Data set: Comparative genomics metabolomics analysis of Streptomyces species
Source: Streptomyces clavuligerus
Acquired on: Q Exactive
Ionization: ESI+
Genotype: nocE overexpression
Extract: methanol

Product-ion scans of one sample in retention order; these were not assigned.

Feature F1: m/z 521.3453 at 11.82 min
71.086 47.17
79.055 84.29
81.071 94.80
86.097 85.79
93.070 78.57
95.086 100.00
97.101 99.02
105.070 75.33
107.086 51.18
109.101 57.74
121.101 42.84
123.042 77.59
125.096 87.64
133.101 62.91
145.101 46.07
147.117 48.87
173.093 64.76
269.137 54.25
275.199 55.95
379.210 65.45
467.313 82.90
503.338 90.58

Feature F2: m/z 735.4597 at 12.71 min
80.936 4.46
81.070 6.86
86.097 4.50
92.098 4.06
93.070 4.59
95.086 6.08
109.102 7.73
119.086 5.15
156.038 5.00
184.073 14.45
195.100 6.35
211.981 4.67
269.136 13.66
349.199 5.08
351.217 5.64
358.301 5.59
423.240 6.93
635.371 5.29
647.370 16.20
717.459 8.07
735.467 100.00

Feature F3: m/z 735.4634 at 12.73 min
81.071 6.52
82.094 4.00
86.097 9.78
93.070 6.27
95.087 5.16
107.142 4.70
109.102 7.15
123.042 6.32
184.074 15.62
195.100 5.77
269.137 14.10
285.092 4.26
337.162 5.69
353.155 5.91
423.237 7.56
513.185 4.98
613.089 5.21
635.366 5.75
647.372 10.97
735.466 100.00

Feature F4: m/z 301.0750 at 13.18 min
80.953 3.21
81.070 5.74
95.086 4.34
98.106 3.44
105.071 3.50
107.086 4.38
109.102 7.12
145.101 6.06
165.979 7.36
216.164 3.33
255.136 3.87
258.130 3.53
273.233 5.17
285.154 5.34
288.939 3.64
301.076 100.00

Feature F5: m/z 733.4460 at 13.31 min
85.065 37.60
91.925 37.40
93.070 47.75
107.086 91.46
109.101 77.44
119.086 32.76
123.081 43.80
125.097 41.24
133.101 47.85
138.029 33.57
140.970 30.64
153.091 39.11
184.074 68.12
223.131 37.57
319.150 53.52
647.372 100.00

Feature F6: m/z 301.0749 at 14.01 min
71.086 3.11
83.086 3.42
85.102 3.57
95.086 3.21
97.066 3.51
109.102 2.38
123.079 2.98
141.978 2.66
191.071 2.84
197.079 4.41
260.051 4.15
283.109 3.09
283.282 2.96
284.266 8.86
301.075 100.00

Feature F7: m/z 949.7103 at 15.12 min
79.055 11.55
81.071 18.68
93.070 10.25
95.086 16.69
97.128 5.24
107.086 11.12
121.101 7.89
157.043 6.93
191.003 6.19
247.999 5.62
317.208 12.89
319.226 9.35
326.945 6.91
333.204 9.70
388.389 5.94
407.803 7.81
458.972 6.82
653.462 8.04
667.462 10.16
861.610 15.66
949.719 100.00

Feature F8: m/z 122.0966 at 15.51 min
70.013 100.00
79.018 77.64

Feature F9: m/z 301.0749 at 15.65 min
70.066 10.14
86.097 14.98
92.999 4.57
96.045 5.17
98.061 10.33
109.958 4.78
125.069 13.43
146.867 4.47
184.061 5.24
187.224 4.08
210.824 4.93
255.078 9.39
301.075 100.00

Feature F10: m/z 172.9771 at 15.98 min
71.930 14.73
72.938 32.45
89.940 18.05
90.904 13.04
90.948 39.16
99.004 9.71
107.951 31.32
108.951 13.88
108.959 21.31
113.964 8.38
122.019 46.04
125.961 61.23
126.962 23.18
130.967 27.64
131.968 27.61
132.004 7.98
148.977 77.00
149.941 21.28
149.961 21.37
149.979 100.00
150.014 49.05
167.972 20.56
